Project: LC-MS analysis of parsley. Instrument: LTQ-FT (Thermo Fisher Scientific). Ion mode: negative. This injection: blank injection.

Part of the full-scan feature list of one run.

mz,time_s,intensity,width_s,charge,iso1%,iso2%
581.5529,2837,1.0e3,17,-,-,-
399.2613,2840,1.8e3,17,1,28,-
581.5655,2840,9.3e2,40,-,-,-
261.1346,2840,8.4e2,22,-,-,-
526.1788,2840,7.4e2,32,-,-,-
649.9995,2845,1.3e3,28,-,-,-
480.4416,2845,8.6e2,98,-,-,-
736.6634,2849,9.2e2,28,-,-,-
1104.9807,2849,7.5e2,26,-,-,-
526.1958,2851,1.2e3,18,-,-,-
613.8943,2851,7.1e2,28,-,-,-
690.6236,2856,8.6e2,28,-,-,-
480.4360,2856,7.9e2,29,-,-,-
526.1914,2861,1.1e3,37,-,-,-
613.8866,2863,9.8e2,31,-,-,-
581.5830,2866,1.3e3,34,-,-,-
1104.9602,2869,8.0e2,16,-,-,-
613.8730,2869,7.7e2,21,-,-,-
1381.1840,2871,9.0e2,16,-,-,-
526.1754,2871,7.1e2,24,-,-,-
480.4276,2874,8.6e2,21,-,-,-
552.4934,2874,7.0e2,14,-,-,-
526.1843,2877,1.3e3,21,-,-,-
649.9886,2877,1.1e3,21,-,-,-
736.6517,2877,8.7e2,16,-,-,-
649.1407,2888,1.9e3,19,1,34,-
1105.0032,2888,7.5e2,18,-,-,-
480.4289,2895,7.1e2,28,-,-,-
649.9917,2898,1.1e3,15,-,-,-
526.1954,2903,1.1e3,40,-,-,-
200.1292,2906,1.6e3,19,1,10,-
581.5850,2906,1.4e3,34,-,-,-
200.1286,2906,1.2e3,23,1,14,-
650.0033,2906,1.0e3,20,-,-,-
690.6265,2906,7.6e2,25,-,-,-
736.6753,2909,9.0e2,42,-,-,-
613.8960,2909,8.3e2,37,-,-,-
200.1294,2912,1.2e3,31,-,-,-
360.2393,2912,9.3e2,16,-,-,-
581.5932,2914,1.3e3,13,-,-,-
650.0123,2914,1.2e3,16,-,-,-
526.2018,2914,1.2e3,21,-,-,-
613.9029,2914,9.2e2,13,-,-,-
552.5107,2914,7.0e2,37,-,-,-
581.6142,2920,1.3e3,26,-,-,-
650.0425,2920,1.2e3,18,-,-,-
526.2207,2920,1.1e3,34,-,-,-
613.9246,2920,9.5e2,26,-,-,-
480.4693,2920,9.4e2,23,-,-,-
1105.0433,2920,7.6e2,21,-,-,-
581.6224,2922,9.9e2,15,-,-,-
526.2298,2922,8.2e2,19,-,-,-
650.0226,2924,1.1e3,32,-,-,-
613.9126,2924,8.8e2,19,-,-,-
736.6887,2924,7.8e2,34,-,-,-
581.6344,2927,7.1e2,10,-,-,-
650.0305,2929,1.1e3,44,-,-,-
526.2112,2929,1.1e3,32,-,-,-
526.1935,2935,1.1e3,16,-,-,-
1381.2216,2935,8.4e2,16,-,-,-
480.4382,2935,8.2e2,16,-,-,-
581.5805,2938,1.3e3,18,-,-,-
613.8893,2938,9.1e2,68,-,-,-
581.5616,2945,9.3e2,15,-,-,-
526.2047,2948,1.2e3,12,-,-,-
650.0002,2953,1.2e3,26,-,-,-
526.1786,2955,1.3e3,39,-,-,-
649.9846,2955,1.3e3,21,-,-,-
480.4259,2955,9.7e2,28,-,-,-
613.8720,2955,9.3e2,27,-,-,-
581.5914,2961,1.3e3,28,-,-,-
650.0140,2961,1.2e3,45,-,-,-
649.9783,2964,1.0e3,13,-,-,-
736.6452,2964,9.8e2,23,-,-,-
690.6044,2964,7.5e2,26,-,-,-
581.5986,2971,9.6e2,11,-,-,-
736.6755,2974,7.7e2,11,-,-,-
690.6351,2974,7.2e2,19,-,-,-
357.2395,2977,2.8e3,20,1,18,-
186.1132,2977,7.1e2,15,-,-,-
480.4317,2980,8.2e2,27,-,-,-
186.1137,2980,7.5e2,20,-,-,-
736.6840,2983,7.3e2,14,-,-,-
649.9941,2986,1.0e3,46,-,-,-
613.8818,2986,8.1e2,22,-,-,-
581.5831,2990,1.2e3,12,-,-,-
650.0052,2993,1.1e3,15,-,-,-
613.8966,2993,8.7e2,15,-,-,-
736.6667,2993,8.3e2,37,-,-,-
480.4429,2993,7.9e2,17,-,-,-
690.6282,2993,7.2e2,23,-,-,-
1104.9887,2993,7.2e2,12,-,-,-
526.2041,2995,1.1e3,34,-,-,-
613.8469,3003,8.9e2,15,-,-,-
325.1844,3003,7.0e2,78,-,-,-
690.5826,3005,7.8e2,12,-,-,-
552.4684,3005,7.0e2,12,-,-,-
526.1638,3008,1.1e3,32,-,-,-
581.5496,3016,1.4e3,18,-,-,-
649.9647,3016,1.2e3,30,-,-,-
